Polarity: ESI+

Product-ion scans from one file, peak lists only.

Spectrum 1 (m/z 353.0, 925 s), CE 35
strong (>30%): 224.9 296.8 289.0 227.0 244.7 242.7
medium (5-30%): 226.0 314.8 335.2 334.6 262.8 352.9 342.8 295.5 202.0 243.8 273.1 218.9

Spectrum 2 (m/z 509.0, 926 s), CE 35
strong (>30%): 434.9
medium (5-30%): 345.0 380.9 500.6 215.0 490.6 398.8 359.0
weak (<5%): 499.7 492.0 491.2 296.7 445.3 440.9

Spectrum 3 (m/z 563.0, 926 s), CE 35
strong (>30%): 553.8 554.6
medium (5-30%): 545.2 501.6 435.1
weak (<5%): 489.1 413.1 452.9 546.0 480.6 471.3 490.0 395.5

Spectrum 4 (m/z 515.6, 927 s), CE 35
strong (>30%): 498.5 499.4 257.2 175.0 497.5 242.1 365.0
medium (5-30%): 271.2 274.1 387.1 442.0 440.9 341.3 385.2 367.2 258.2 471.0 405.6

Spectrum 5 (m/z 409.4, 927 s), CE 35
strong (>30%): 351.8 280.9 345.9 391.2
medium (5-30%): 294.2 368.5 335.0 207.8 352.8 299.1 365.1 345.0 369.6 400.1 392.3 259.0 300.0 370.9

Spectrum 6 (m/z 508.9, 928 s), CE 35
strong (>30%): 434.9
medium (5-30%): 345.1 381.1 500.5
weak (<5%): 214.9 490.9 359.0 398.8 499.6 307.1 296.9

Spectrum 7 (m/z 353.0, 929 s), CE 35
strong (>30%): 224.8 296.8 242.7 289.1 227.0
medium (5-30%): 225.8 334.9 244.8 314.9 243.9 352.9 295.9 324.9 342.9 279.0 216.0 202.0 285.1

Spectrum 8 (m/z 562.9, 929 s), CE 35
strong (>30%): 553.9
medium (5-30%): 554.5 544.8 501.7 545.5 434.9
weak (<5%): 412.9 498.4 489.8 395.3 452.8

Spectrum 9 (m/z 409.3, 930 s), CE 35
strong (>30%): 351.8
medium (5-30%): 334.9 345.9 294.3 281.0 207.8 391.3 259.0 368.9 365.1 352.9 341.3 259.9 348.9 277.7 364.0 399.4 394.3

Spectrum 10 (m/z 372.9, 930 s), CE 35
strong (>30%): 242.9
medium (5-30%): 372.9 260.8 260.1 355.1 298.9 245.0 316.7
weak (<5%): 315.0 298.1 328.1 228.9 364.0 356.1 310.1 299.9 308.8

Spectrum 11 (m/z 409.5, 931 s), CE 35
strong (>30%): 351.6 294.1 391.3
medium (5-30%): 280.9 392.1 346.1 299.8 353.0 365.0 207.9 368.8 345.2 349.4 335.1 401.4 400.1 347.1 341.0

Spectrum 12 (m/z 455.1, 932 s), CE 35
strong (>30%): 269.9
medium (5-30%): 287.8 242.9 380.9
weak (<5%): 260.6 327.0 287.1 391.9 454.9 436.6 346.1 344.8 298.7

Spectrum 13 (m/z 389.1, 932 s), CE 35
strong (>30%): 329.0 315.0 370.7
medium (5-30%): 260.9 389.0 332.8 360.8 331.2 306.9 242.9 345.0 242.3 278.8 371.6 330.0 325.2 296.9 379.9

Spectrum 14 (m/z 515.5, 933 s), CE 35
strong (>30%): 498.5 257.1 175.0 499.4
medium (5-30%): 242.1 387.2 364.9 497.6 271.3 441.2 341.1 274.2 258.1 469.9 496.9 382.4 388.1 243.1

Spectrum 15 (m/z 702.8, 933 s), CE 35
strong (>30%): 575.1 434.9 307.1 558.1
medium (5-30%): 574.1 693.2 628.8 683.9 627.9 684.6 552.9 638.8 516.7 693.9 517.8
weak (<5%): 642.0 534.7 609.8

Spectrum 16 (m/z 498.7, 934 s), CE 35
strong (>30%): 490.1
medium (5-30%): 370.9 489.3 348.8 370.2 425.0 436.0 491.1 480.6 481.4 388.7 439.1 453.6 435.3 313.9
weak (<5%): 331.7 457.6 387.8

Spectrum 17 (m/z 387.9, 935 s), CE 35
strong (>30%): 258.0 277.7 260.0 325.0 257.0 342.6 370.1 369.2 388.0 244.0 242.9 359.9 313.1
medium (5-30%): 346.0 323.2 378.6 302.9 259.2

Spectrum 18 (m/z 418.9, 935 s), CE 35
strong (>30%): 400.4 345.0 350.9 291.0 243.0 412.0 406.6 329.1 401.3 358.4 344.1 262.3
medium (5-30%): 409.4 289.0 306.9 363.0 175.1 380.9

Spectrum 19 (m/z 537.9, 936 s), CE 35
strong (>30%): 520.9
medium (5-30%): 300.9 409.9 298.8 283.2 519.4 300.0 281.2 417.0 282.1 528.9 477.2 464.0 427.7 475.1 463.2 353.0 428.9

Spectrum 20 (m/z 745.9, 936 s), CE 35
strong (>30%): 617.2 618.0 727.4
medium (5-30%): 307.0 434.9 728.5 618.9 616.5 599.9 595.8 671.6 736.8 681.9 681.0 670.7 573.2 561.0
weak (<5%): 577.8

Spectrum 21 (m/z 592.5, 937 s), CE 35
strong (>30%): 574.4 408.2 583.3
medium (5-30%): 355.3 428.2 321.1 410.1 446.2 390.3 234.1 521.5 341.0 373.4 464.2 520.5 411.3 216.2 465.1

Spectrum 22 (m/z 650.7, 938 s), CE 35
strong (>30%): 606.4 633.5 632.4 363.3
medium (5-30%): 634.4 588.4 589.4 641.2 607.3
weak (<5%): 262.2 346.2 521.8 476.3 572.3 389.3 580.2 345.3 458.3

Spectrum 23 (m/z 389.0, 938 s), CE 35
strong (>30%): 329.0 314.9 389.0
medium (5-30%): 370.6 360.9 332.9 261.0 346.6 307.1 325.1 371.2 332.0 345.1 331.1 312.8 243.1 379.9 260.4

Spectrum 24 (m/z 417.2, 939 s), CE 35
strong (>30%): 175.1
medium (5-30%): 399.4 254.3 353.9 343.0 249.8 398.5 204.8 231.7 400.4 348.6 214.9 288.9 356.9 345.0 363.3 388.7 176.1

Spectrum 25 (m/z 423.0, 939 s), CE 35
strong (>30%): 295.0 413.5 349.1 405.0 312.9 272.9 318.0 379.2
medium (5-30%): 332.1 333.1 423.0 348.0 312.2 404.2 377.8 355.0 363.5 406.2

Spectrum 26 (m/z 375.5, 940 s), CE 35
strong (>30%): 307.0 311.0 223.9
medium (5-30%): 249.1 330.0 269.9 329.0 241.9 346.8 307.9 239.8 283.0 255.8 300.9 237.9 246.8 312.0 331.1

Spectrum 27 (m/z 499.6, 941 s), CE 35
strong (>30%): 314.8 490.6 370.8 481.3 372.0 425.0 388.7 426.0 489.8 349.1 482.1 491.5
medium (5-30%): 440.1 436.0 389.7 355.2 367.7 332.7

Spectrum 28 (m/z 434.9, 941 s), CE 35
strong (>30%): 307.0

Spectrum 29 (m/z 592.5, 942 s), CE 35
strong (>30%): 574.3 408.2 583.2
medium (5-30%): 321.2 428.2 355.3 410.2 446.3 521.4 234.2 390.3 341.2 584.0 464.9 216.1 464.1 373.2 272.2

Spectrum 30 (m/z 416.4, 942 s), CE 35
strong (>30%): 174.9 399.2
medium (5-30%): 254.2 398.2 216.1 341.9 288.1 363.4 214.9 360.8 202.2 237.1 346.2 250.1 230.9 158.0 358.0
weak (<5%): 204.8

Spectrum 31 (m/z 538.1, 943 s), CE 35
strong (>30%): 520.9
medium (5-30%): 298.8 519.3 300.8 409.8 283.1 299.9 281.2 282.1 475.0 411.0 428.8 528.7 417.2 463.7 529.3 477.3 492.8

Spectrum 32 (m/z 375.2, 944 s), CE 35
strong (>30%): 307.1 311.1
medium (5-30%): 224.0 269.9 346.8 239.9 249.2 241.8 282.9 329.0 331.1 301.0 357.0
weak (<5%): 246.9 237.9 265.0 255.9 317.0

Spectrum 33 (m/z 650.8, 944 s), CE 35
strong (>30%): 606.4 633.4 632.4 363.2
medium (5-30%): 634.3 607.4 590.3 589.4 588.4 558.2 572.4
weak (<5%): 346.2 492.2 458.3 580.4 389.2 440.3 345.2

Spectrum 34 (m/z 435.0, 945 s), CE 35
strong (>30%): 307.0
weak (<5%): 360.8

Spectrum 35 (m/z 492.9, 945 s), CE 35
strong (>30%): 307.0 365.0 418.9
medium (5-30%): 475.3 308.1 372.9 364.3 435.9 432.9 345.0 474.4 401.1 362.9 342.8 428.5 418.2 382.8 484.7

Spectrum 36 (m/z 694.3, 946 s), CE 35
strong (>30%): 565.9 508.8 526.1 543.9 684.7 676.6 619.8 675.6
medium (5-30%): 614.5 685.6 629.7 677.6 566.8 650.3 619.2 631.2 498.0 632.3

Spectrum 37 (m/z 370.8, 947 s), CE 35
strong (>30%): 243.0 307.1
medium (5-30%): 260.6 268.9 296.9 311.2 314.9 353.1 220.8 371.0 364.0 308.1
weak (<5%): 354.0 342.8 283.9 369.0 314.0 326.9

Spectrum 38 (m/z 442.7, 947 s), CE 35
strong (>30%): 315.0 351.0 369.0 314.4 332.8 293.0 397.1 425.3 424.5 307.1 328.9 443.1 378.9
medium (5-30%): 373.9 383.0 433.4 292.2 386.6

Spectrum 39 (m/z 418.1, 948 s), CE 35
strong (>30%): 400.3 175.0 406.3 176.1
medium (5-30%): 399.2 358.1 232.8 255.3 364.3 262.0 355.0 158.0 373.5 401.4 409.3 343.2 408.4 417.8

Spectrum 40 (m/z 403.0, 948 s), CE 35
strong (>30%): 329.1 402.8 345.0 393.6 338.7 385.2 384.4 346.9 374.7 273.0 325.2 314.8
medium (5-30%): 290.4 358.2 392.4 309.9 202.2 316.8

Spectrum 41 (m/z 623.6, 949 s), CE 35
strong (>30%): 606.5 605.7
medium (5-30%): 344.4 495.1 431.1 434.8 332.2 343.8 307.1 263.1 403.1 326.3 350.1 235.2 274.2 321.3
weak (<5%): 614.2 361.3

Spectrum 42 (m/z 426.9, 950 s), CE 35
strong (>30%): 240.7 214.8 345.1
medium (5-30%): 298.1 258.7 299.0 232.7 409.1 307.0 296.9 408.1 359.0 417.6 241.9
weak (<5%): 316.6 308.2 410.0 352.8

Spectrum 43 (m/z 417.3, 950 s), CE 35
strong (>30%): 175.1 399.3 254.2
medium (5-30%): 343.0 353.7 231.8 204.8 345.0 363.2 398.3 400.4 289.1 214.9 237.2 176.0 249.6 357.2 216.0

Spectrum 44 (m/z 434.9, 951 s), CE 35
strong (>30%): 307.0
weak (<5%): 360.8

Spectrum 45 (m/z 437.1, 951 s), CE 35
strong (>30%): 344.9
medium (5-30%): 309.0
weak (<5%): 362.7 408.6 294.2

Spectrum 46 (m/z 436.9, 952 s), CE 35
strong (>30%): 345.1
medium (5-30%): 309.1
weak (<5%): 362.9 391.0 308.0 408.7

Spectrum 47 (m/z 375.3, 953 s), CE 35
strong (>30%): 307.0 311.0
medium (5-30%): 223.9 269.9 242.0 330.0 249.1 328.8 240.0 346.6 282.9 300.9 247.0 238.1 308.0
weak (<5%): 256.0 357.1 331.0

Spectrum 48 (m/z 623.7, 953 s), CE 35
strong (>30%): 606.5 605.5
medium (5-30%): 344.2 495.0 431.1 435.0 332.1 307.1 263.0 403.1 326.3 350.2 235.2 274.1
weak (<5%): 361.2 420.4 321.3 614.1

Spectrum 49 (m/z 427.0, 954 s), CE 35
strong (>30%): 214.9 345.1 298.8
medium (5-30%): 232.7 307.1 240.8 409.1 297.0 408.3 241.9 358.8 410.1 352.8 316.7 308.1 314.3 383.2 418.3

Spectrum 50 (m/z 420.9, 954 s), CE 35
strong (>30%): 331.1 307.1 403.1 392.8 411.7 376.9 345.3 347.1
medium (5-30%): 365.0 346.2 402.0 410.9 400.8 329.2 421.1 363.0 352.3 291.9

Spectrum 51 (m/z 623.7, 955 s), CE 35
strong (>30%): 606.5 605.4
medium (5-30%): 344.2 431.2 495.0 332.2 263.2 435.0 403.1 326.3 235.2 350.2 307.0 361.4
weak (<5%): 274.1 257.2 420.4 614.2

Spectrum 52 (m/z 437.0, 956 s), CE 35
strong (>30%): 345.0
medium (5-30%): 309.1
weak (<5%): 362.9 307.1 408.8

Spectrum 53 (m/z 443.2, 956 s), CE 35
strong (>30%): 314.9 350.9 425.9 368.9 332.9 425.0 329.0 379.0 293.0
medium (5-30%): 398.8 332.3 406.8 259.0 214.8 315.9 257.9 374.9 306.9

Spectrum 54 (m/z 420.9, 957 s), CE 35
strong (>30%): 307.0 331.1 403.1 411.5 401.9 365.0 345.1 420.9 329.0 347.0 392.7 308.3
medium (5-30%): 376.1 357.0 377.0 346.0 404.0 330.2

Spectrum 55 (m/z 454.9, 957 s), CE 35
strong (>30%): 270.0
medium (5-30%): 287.8 243.0
weak (<5%): 380.9 326.9 344.8 287.0 346.0 454.8 392.1 437.2 298.9 260.7

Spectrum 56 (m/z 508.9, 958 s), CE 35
strong (>30%): 434.9
medium (5-30%): 381.0 344.9
weak (<5%): 500.6 499.9 490.7 398.7 491.7 214.7 307.0 358.9

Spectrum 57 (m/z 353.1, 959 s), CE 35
strong (>30%): 224.8 296.9 288.9
medium (5-30%): 242.8 244.7 226.9 226.0 334.9 352.9 314.6 202.0 278.9 263.0 344.2 228.9 243.8 270.9 207.8

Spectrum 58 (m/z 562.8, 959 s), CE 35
strong (>30%): 553.8
medium (5-30%): 544.8 554.5 545.5
weak (<5%): 435.0 490.2 498.3 480.6

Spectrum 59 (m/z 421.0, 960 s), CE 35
strong (>30%): 331.0 306.9 392.8 411.6 403.1 347.0 329.0
medium (5-30%): 412.5 364.8 400.6 402.2 346.0 377.1 284.0 421.2 362.8 414.1 345.0

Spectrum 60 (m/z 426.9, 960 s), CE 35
strong (>30%): 345.0 215.0 240.8 299.0
medium (5-30%): 232.7 297.9 307.0 409.0 241.8 296.8 258.8 358.9 316.8 410.1 232.0 352.9 367.2 418.0
